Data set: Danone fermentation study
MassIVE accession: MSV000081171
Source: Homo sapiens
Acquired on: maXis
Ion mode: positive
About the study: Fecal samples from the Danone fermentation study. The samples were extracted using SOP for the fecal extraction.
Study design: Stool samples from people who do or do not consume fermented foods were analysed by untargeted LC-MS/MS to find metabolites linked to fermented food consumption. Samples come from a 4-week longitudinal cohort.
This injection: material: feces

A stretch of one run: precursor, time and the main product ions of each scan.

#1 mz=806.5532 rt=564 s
strong (>30%): 806.5585
medium (5-30%): 804.5813 804.0687 803.7386 802.5560 782.8718 764.1738 284.8081 242.2629 226.9514 99.0820
weak (<5%): 804.1365 798.7037 785.5199 573.7624 568.3928 389.2597 158.9644

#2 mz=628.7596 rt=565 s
strong (>30%): 628.7610
medium (5-30%): 625.9017 609.7379 584.4083 337.0982 226.9507 90.9758
weak (<5%): 626.5121 609.4161 606.0395 411.7571 403.3408 302.2114 250.1565 243.9394 222.9565 200.9660 158.9612

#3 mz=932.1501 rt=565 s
strong (>30%): 932.1479 930.6165
medium (5-30%): 929.6766 929.1655 929.0975 902.6295 901.5885 843.5585 496.8295 460.8690 302.8239 226.9534 216.9158
weak (<5%): 930.1733 370.7839 341.1983 158.9637 132.9865

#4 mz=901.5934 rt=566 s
strong (>30%): 901.5966
medium (5-30%): 899.9427 899.6165 899.4745 899.2697 899.1078 898.9378 879.0872 878.5992 873.0721 872.5580 587.5479 430.9149 226.9524 117.0892
weak (<5%): 850.0637 841.9075 87.0434

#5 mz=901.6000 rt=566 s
strong (>30%): 901.6011
medium (5-30%): 899.9434 899.6104 899.2708 899.1202 898.9297 879.0914 878.5887 226.9491 87.0473
weak (<5%): 880.6157 879.5980 850.0986 835.0720 814.5555 566.8895 229.1497 158.9641

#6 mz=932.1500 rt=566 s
strong (>30%): 932.1434
medium (5-30%): 930.6400 929.6674 929.1581 902.1063 901.5897 226.9510 158.9646
weak (<5%): 930.1769 929.0930 903.1345 878.5785 751.8837 587.5551 271.1520 175.1316 117.0895 101.0693

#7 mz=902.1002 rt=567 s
strong (>30%): 902.0990
medium (5-30%): 899.6245 899.2794 899.1195 879.6030 879.0956 878.5975 87.0444
weak (<5%): 900.2829 900.1313 899.9433 898.9698 880.5941 855.5915 588.8092 587.5474 226.9529 158.9568

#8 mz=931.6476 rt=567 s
strong (>30%): 931.6456
medium (5-30%): 929.6728 929.1681 902.1036 901.5946 226.9527
weak (<5%): 929.5457 928.6467 928.1357 927.6110 908.1350 902.6196 902.5790 844.5481 844.0579 430.9072 352.8071 216.9231

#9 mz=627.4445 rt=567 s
strong (>30%): 625.4095 337.1071 294.9412 284.8139 226.9499 186.1237 158.9651
medium (5-30%): 326.9046 302.8289 286.8600 267.8474 218.9234 216.9264 215.1442 200.9498 117.0932 90.9779 81.0301

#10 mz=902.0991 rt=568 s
strong (>30%): 902.1019
medium (5-30%): 900.1284 899.6199 899.1272 879.0969
weak (<5%): 900.2695 899.9574 899.2670 898.9382 883.5930 880.1088 879.6026 878.5922 856.0830 850.0808 849.5835 226.9531 87.0439

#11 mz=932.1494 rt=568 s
strong (>30%): 932.1498
medium (5-30%): 930.6368 930.1708 929.6653 902.6087 902.0995 901.6034 226.9493
weak (<5%): 930.0240 929.3328 929.1659 928.1822 903.6324 903.1216 844.0640 430.9194 362.9264 81.0315

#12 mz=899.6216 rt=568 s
strong (>30%): 899.6175 879.0953 878.5943 226.9513 87.0435
medium (5-30%): 897.6425 897.1470 896.1282 880.0900 879.5972 856.5991 855.6080 850.0690 842.2549 821.5530 480.3001 430.9217 81.0288

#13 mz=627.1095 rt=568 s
strong (>30%): 625.3976 625.3093 621.7546 600.9932 566.4304 554.3694 458.3038 352.9955 267.1782 248.1591 247.8151 226.9521 215.1397 187.1294 186.1278 158.9663 155.0652 117.0920

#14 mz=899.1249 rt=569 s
strong (>30%): 899.1173 879.5977 879.0945 878.5966
medium (5-30%): 897.6223 896.1091 895.6237 895.0864 880.6141 880.0921 856.0914 855.5911 849.5768 841.5846 226.9511 203.1223 158.9638 87.0434

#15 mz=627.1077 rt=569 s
strong (>30%): 624.3790 621.4152 572.4987 466.3130 429.2885 352.7964 302.2174 286.8603 266.8377 244.1633 226.9521 186.1209 175.1305 159.1405 158.9636 117.0915 90.9755 81.0310

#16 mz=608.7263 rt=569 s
strong (>30%): 606.4089 606.3626 605.4125 593.6860 540.0327 417.4922 373.9102 337.1001 336.9256 316.2044 283.2650 226.9481 216.9254 202.9071 200.1213 184.9838 175.1301 87.0450

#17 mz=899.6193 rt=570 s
strong (>30%): 899.6151 879.5990 879.0973 878.5966 226.9505
medium (5-30%): 897.6368 895.6018 880.5927 880.0858 851.0883 850.0717 849.5648 841.9222 533.3281 430.9165 357.1846 145.0895 87.0425

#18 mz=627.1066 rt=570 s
strong (>30%): 625.4957 625.4620 624.4104 623.3704 564.3715 458.3122 362.9221 286.8611 273.1760 244.1671 226.9495 216.9276 186.1258 184.8873 175.1312 158.9661 157.1037

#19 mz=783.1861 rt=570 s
strong (>30%): 783.1933
medium (5-30%): 781.5278 779.5548 779.5256 779.0007 765.5095 764.5420 764.1924 762.5010 752.4998 623.7219 525.3616 496.3369 324.9177 233.1816 206.8795 206.1414 87.0423

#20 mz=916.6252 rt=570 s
strong (>30%): 916.6195 789.9810 677.9769
medium (5-30%): 914.6412 913.5859 912.6345 899.2626 678.9918 545.9576 543.9775 506.3310 505.3438 433.9473 321.9292 319.9299 247.9357 216.9236 117.0920

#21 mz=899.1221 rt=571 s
strong (>30%): 899.1185 879.5925 879.0998 878.6003
medium (5-30%): 897.1307 895.6084 895.1142 881.5880 880.1050 855.5902 850.5775 850.0814 849.5756 821.0551 226.9522 175.1332 158.9662 87.0437

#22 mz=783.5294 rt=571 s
strong (>30%): 783.5323
medium (5-30%): 781.8732 781.5417 781.4716 780.5608 780.5073 779.5409 764.8569 764.5182 739.5128 727.0178 693.7776 478.3822 324.8861 226.9496 224.9588 117.0861
weak (<5%): 399.2408

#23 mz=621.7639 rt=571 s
strong (>30%): 619.4172 619.3685 618.7441
medium (5-30%): 619.7521 618.4119 573.8011 573.3638 467.3143 286.8593 226.9570 218.9207 216.9183 186.1253 176.1358 158.9647 99.0816 90.9772 81.0298

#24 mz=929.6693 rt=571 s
strong (>30%): 929.6612 928.0770 902.0865 901.5957 679.4643 447.3261 352.8060 309.2157 272.9803 227.9606 226.9490 216.9219 186.1231 175.1339 106.0480
medium (5-30%): 447.7983 284.8141 158.9823

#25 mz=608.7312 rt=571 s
strong (>30%): 608.7336
medium (5-30%): 606.4207 606.3788 606.3093 605.4243 605.3296 545.4058 337.1070 295.8430 282.1385 279.1743 269.9714 258.1598 209.0080 203.1254 184.8921 161.0265 90.9766

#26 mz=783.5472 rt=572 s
strong (>30%): 781.8818 781.5356 781.2125 765.5245 764.5360 764.2165 764.1812 226.9495 184.8877 87.0442
medium (5-30%): 780.5287 776.8699 764.8640 764.8306 763.5267 663.4530 621.4280 158.9673

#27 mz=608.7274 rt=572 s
strong (>30%): 608.7313
medium (5-30%): 606.6722 605.4163 605.3829 603.8731 593.3962 371.1706 353.8939 337.0985 336.9286 287.1388 267.0571 243.9554 226.9530 216.9268 158.9682 99.0822 81.0337

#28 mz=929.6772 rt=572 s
strong (>30%): 929.6692 879.0842 226.9479
medium (5-30%): 928.1371 902.1012 901.6065 851.5715 802.2147 680.4499 679.4598 564.3696 563.3737 389.2646 215.1477 175.1299 158.9673 117.0940 99.0799

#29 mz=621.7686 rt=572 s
strong (>30%): 619.4306 619.3657 618.7464 618.4168
medium (5-30%): 619.7560 619.0759 467.8083 447.2914 380.2415 372.2442 352.8058 302.2058 273.1797 244.1665 216.9260 215.1458 117.0892 81.0306

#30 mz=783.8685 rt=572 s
strong (>30%): 783.8762
medium (5-30%): 782.2791 782.2101 781.8828 781.5464 780.5202 765.1992 764.5353 764.2007 762.5084 321.7064 226.9413 206.1423 87.0440
weak (<5%): 779.8856 778.6785 763.0115 408.9247

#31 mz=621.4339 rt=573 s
strong (>30%): 619.4372 619.3625
medium (5-30%): 619.7474 619.0790 618.7512 618.4236 617.9103 573.3600 505.3312 467.3007 429.2997 409.2717 380.2513 273.1745 247.8323 244.1633 226.9552 216.9222

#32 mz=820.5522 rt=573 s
strong (>30%): 820.5546
medium (5-30%): 818.9573 818.5694 817.5760 816.5743 816.5306 814.5928 798.0366 786.0229 765.5366 764.5266 764.1865 650.8321 451.7722 337.1174 243.9429 226.9491 158.9656

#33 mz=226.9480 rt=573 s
strong (>30%): 158.9635 90.9762

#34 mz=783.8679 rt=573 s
strong (>30%): 783.8721
medium (5-30%): 782.2263 781.8693 781.5410 781.2056 780.5198 764.8535 764.5213 325.2182 294.9430 287.1919 226.9506 215.1537 198.1254 117.0903
weak (<5%): 782.0120 690.5143 216.9327

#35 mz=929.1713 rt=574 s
strong (>30%): 929.1657 226.9475 158.9648
medium (5-30%): 925.0663 925.0142 907.6074 843.5510 795.5546 777.5543 737.4931 621.4213 587.5537 389.2431 352.7939 331.2275 216.9232 215.1485 117.0886

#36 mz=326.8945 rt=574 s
strong (>30%): 158.9650 90.9767
medium (5-30%): 325.2863 325.1982 263.9011 261.1038 159.9673
weak (<5%): 325.2490 310.3007 282.0832 279.1519 186.2149 176.9747 92.9791

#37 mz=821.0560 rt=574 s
strong (>30%): 821.0572
medium (5-30%): 819.0827 818.5671 818.0809 817.7175 798.5537 798.0585 797.5431 791.5295 764.5353 351.2263 226.9468
weak (<5%): 817.2289 787.5416 420.8810 371.2407 284.8091 216.9214

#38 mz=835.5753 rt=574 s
strong (>30%): 835.5732 226.9497
medium (5-30%): 833.6457 833.1340 783.1860 782.8762 725.0492 668.9628 636.9598 498.9016 467.2924 438.7893 387.1702 364.2434 362.9244 264.1845 99.0786 90.9761

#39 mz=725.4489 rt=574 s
strong (>30%): 686.4401 685.4353 101.0706
medium (5-30%): 723.7456 722.9165 722.4882 705.4500 705.0157 704.4648 613.4312 422.9652 420.8880 353.8915 313.1906 284.8092 252.8766 226.9503 159.1405

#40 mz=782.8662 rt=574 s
strong (>30%): 782.8561
medium (5-30%): 781.2100 780.5245 780.0695 779.5105 779.4218 778.9628 771.4066 768.2092 763.8799 704.2758 261.1613 226.9518 217.0826 203.1311 90.9765 87.0427 81.0304

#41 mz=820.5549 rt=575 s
strong (>30%): 820.5528
medium (5-30%): 818.5807 818.0780 798.0419 797.5601 226.9512 157.1231
weak (<5%): 818.5050 817.6005 817.5481 798.5566 788.7612 786.0401 768.5507 765.1892 764.1980 362.9246 213.1102

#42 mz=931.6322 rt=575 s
strong (>30%): 931.6432
medium (5-30%): 929.6699
weak (<5%): 929.1672 928.6510 928.1240 908.6299 907.6167 903.5691 902.6107 902.1026 901.6010 737.4955 677.4394 621.4178 563.3776 226.9501 216.9194 87.0437

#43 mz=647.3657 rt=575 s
strong (>30%): 647.3646 628.7707 337.1039 243.9452
medium (5-30%): 645.7682 645.4730 645.3987 644.4665 633.6194 630.1222 629.0817 611.8901 533.9559 478.7672 373.2037 311.9306 158.9666 134.9969

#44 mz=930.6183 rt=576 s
strong (>30%): 930.6248
medium (5-30%): 928.6424 928.1341 907.6082 226.9530
weak (<5%): 908.1137 902.6077 878.6022 844.5861 793.5320 679.4734 505.3397 255.1551 233.1787 216.9229 203.1306 158.9610 87.0414

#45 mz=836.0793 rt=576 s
strong (>30%): 836.0754 362.9252 226.9491 158.9641
medium (5-30%): 834.5751 833.6169 833.0891 799.5496 783.5294 735.5187 566.8784 563.3724 498.9074 430.9159 355.2472 299.8983 233.1708 175.1305

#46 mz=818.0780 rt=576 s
strong (>30%): 816.0560 815.5456 815.0360 814.5418
medium (5-30%): 818.0778 816.5392 815.3171 814.9482 798.0493 797.5550 797.4905 785.5019 764.8511 329.2537 243.9407 226.9473 216.9215 158.9653

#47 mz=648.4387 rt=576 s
strong (>30%): 648.4377 337.1093
medium (5-30%): 646.9247 646.8742 646.4349 629.7663 629.4277 629.1173 629.0774 628.0789 620.0117 444.9544 380.7607 338.1036 239.1728 226.9480 208.8910 158.9652

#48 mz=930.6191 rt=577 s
strong (>30%): 930.6216
medium (5-30%): 928.6378 928.1430 908.6188 907.6176
weak (<5%): 927.9474 922.5701 909.1274 908.1212 902.1165 901.6075 879.6119 879.1097 795.5438 287.1874 226.9480 158.9648 87.0487

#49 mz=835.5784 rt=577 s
strong (>30%): 835.5785 226.9507
medium (5-30%): 833.0909 583.8831 430.9078 363.9186 158.9626
weak (<5%): 833.5887 832.8888 827.8268 783.5109 612.8986 538.3531 503.3211 409.2652 362.9317 298.9552 99.0818

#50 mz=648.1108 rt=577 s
strong (>30%): 648.1089 337.1063
medium (5-30%): 646.4755 646.4232 644.4459 629.0922 628.7554 628.0779 562.4705 435.9329 410.8570 399.1227 338.1120 243.9424 226.9516 158.9643 135.0040 90.9773

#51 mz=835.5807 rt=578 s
strong (>30%): 835.5797 226.9533
medium (5-30%): 833.5960 784.5419 783.8870 783.1778 782.8516 744.5053 498.9028 430.9132 362.9246 158.9642
weak (<5%): 828.2359 728.5176 702.8647 363.9205 135.0047 117.0923

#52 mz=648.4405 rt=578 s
strong (>30%): 648.4453 337.1051
medium (5-30%): 646.9359 646.4181 629.4433 629.0966 628.7821 243.9402 87.0434
weak (<5%): 646.3621 645.5011 630.9370 628.4117 444.1227 422.7750 316.8598 140.0693 117.0865

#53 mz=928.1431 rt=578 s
strong (>30%): 928.1446 908.6141 908.1212 907.6149 879.1028
medium (5-30%): 925.6614 925.0114 924.0105 909.1314 879.6149 850.5674 843.5568 790.9410 294.9352 252.8789 226.9499 218.9294 87.0441

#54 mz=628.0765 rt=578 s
strong (>30%): 628.0776
medium (5-30%): 625.4966 624.7566 613.4111 543.3297 540.4258 458.3061 345.1094 226.9500 216.9212 186.1282 158.9644 90.9769 87.0425
weak (<5%): 625.3174 475.2932 326.8731 243.1543

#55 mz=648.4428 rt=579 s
strong (>30%): 648.4459 337.1046
medium (5-30%): 646.9213 646.4324 629.0996 338.1100 226.9504
weak (<5%): 629.4448 628.7571 628.0721 446.2899 442.0030 316.8873 302.7254 233.1756 158.9649 117.0912 81.0305

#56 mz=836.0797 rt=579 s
strong (>30%): 836.0806 226.9529
medium (5-30%): 834.0909 833.5031 784.2112 783.8773 783.5365 783.2039 782.8571 530.8537 498.8955 430.9181 362.9272 158.9630
weak (<5%): 833.1011 447.3010 331.1685 244.1750

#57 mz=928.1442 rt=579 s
strong (>30%): 928.1415 908.6210 908.1155 907.6186 87.0442
medium (5-30%): 926.1781 924.6226 924.0165 909.1274 908.5551 885.6223 884.6306 879.1206 878.5915 621.4310 561.3658 421.9050 226.9512

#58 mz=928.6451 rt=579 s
strong (>30%): 928.6420 908.6202 908.1191 907.6171
medium (5-30%): 926.1443 924.6403 910.1256 909.1272 901.6130 884.6281 879.0984 878.6038 343.2081 226.9520 203.1280 200.1158 158.9607 87.0432

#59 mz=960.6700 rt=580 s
strong (>30%): 960.6667 930.6302
medium (5-30%): 958.3250 932.1340 931.6451 931.1166 226.9551
weak (<5%): 958.6969 957.9821 957.6805 957.3278 957.0267 880.5980 624.8177 615.5821 474.9204 362.9387 248.9362

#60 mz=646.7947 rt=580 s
strong (>30%): 646.8039 629.0912 628.4184 337.1037 305.8740 226.9512 215.1474 158.9644
medium (5-30%): 641.7971 639.1089 621.4222 616.6271 611.8795 611.3885 371.2440 285.8116 267.1857 140.0714

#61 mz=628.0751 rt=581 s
strong (>30%): 628.0802
medium (5-30%): 625.9039 597.4001 559.5413 352.8028 317.1809 226.9530 215.1442 200.1186 158.9613 117.0908 81.0313
weak (<5%): 625.4014 625.3105 337.1051 294.9359 276.8435 226.9306

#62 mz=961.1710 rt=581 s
strong (>30%): 961.1678
medium (5-30%): 959.6581 959.2067 958.6985 957.9908 932.1385 931.6427 931.1194 930.6187 226.9498
weak (<5%): 958.1782 957.6476 957.3689 938.1329 932.6417 420.8907 158.9618 101.0944

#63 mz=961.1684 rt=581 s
strong (>30%): 961.1686
medium (5-30%): 959.6509 959.2012 958.6776 958.1858 957.6595 931.6283 931.1224 930.6297
weak (<5%): 959.5334 958.0059 957.3159 952.2129 932.1112 420.8871 273.1943 226.9498 175.0396

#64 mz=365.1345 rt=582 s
strong (>30%): 365.1362
medium (5-30%): 226.9511 158.9645 90.9763
weak (<5%): 363.2460 363.1782 323.1923 321.8221 252.8733 243.0864 237.1057 227.9538 202.9000 197.9784 184.8866 182.8952 161.0140 156.1457

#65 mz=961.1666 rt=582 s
strong (>30%): 961.1668
medium (5-30%): 959.6383 958.6927 957.6629 932.1201 931.6230 931.1257 930.6235 226.9506
weak (<5%): 959.1620 958.1915 957.3333 940.1199 932.6172 415.1954 352.8952 216.9207 87.0409

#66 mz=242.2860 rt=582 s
strong (>30%): 242.2850
medium (5-30%): 107.9673
weak (<5%): 240.1887 240.1560 179.9797 175.0404 173.9968 162.1070 128.1090 125.0940 106.9503 85.1022

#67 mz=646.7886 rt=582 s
strong (>30%): 642.6715 380.2437 337.1042 325.2204 226.9506 186.1245 117.0927 99.0816
medium (5-30%): 643.6176 563.3712 487.3356 371.2477 338.1032 313.0302 215.1447 187.1284 175.1343

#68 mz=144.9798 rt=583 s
strong (>30%): 144.9816 121.9654
medium (5-30%): 131.9606

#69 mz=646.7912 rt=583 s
strong (>30%): 643.4507 337.1028 313.1956 247.8305 244.1669 226.9498 117.0905 81.0325
medium (5-30%): 563.3800 344.9050 331.2061 287.1777 90.9754

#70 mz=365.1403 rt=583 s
strong (>30%): 365.1352
medium (5-30%): 158.9619 90.9752
weak (<5%): 363.2437 363.1411 348.2395 292.2283 274.9092 266.1564 238.0373 227.9492 226.9506 226.9249 184.8890 163.0849 159.9670 129.9880 91.9780

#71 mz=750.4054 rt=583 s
strong (>30%): 711.3817 709.3751
medium (5-30%): 748.5038 747.4978 725.2475 712.3913 711.2917 710.3845 709.4420 702.5009 696.3496 694.3430 693.3605 408.9618 383.2551 333.0737 226.9512 107.9648

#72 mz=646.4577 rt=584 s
strong (>30%): 646.4508 643.1885 643.1392 505.3429 445.2879 387.2360 337.1010 287.1938 286.8566 248.1669 247.8331 244.1693 233.1769 186.1235 117.0879 81.0297

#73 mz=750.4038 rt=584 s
strong (>30%): 711.3817 710.3852 709.3807
medium (5-30%): 747.5291 747.4768 713.3857 712.3806 695.3623 693.3459 489.1910 437.1886 331.1433 243.9404 226.9493 216.9237 158.9639
weak (<5%): 748.4831 711.3221

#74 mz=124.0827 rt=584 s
strong (>30%): 124.0865
medium (5-30%): 123.9635 123.0912
weak (<5%): 124.0533 122.9672
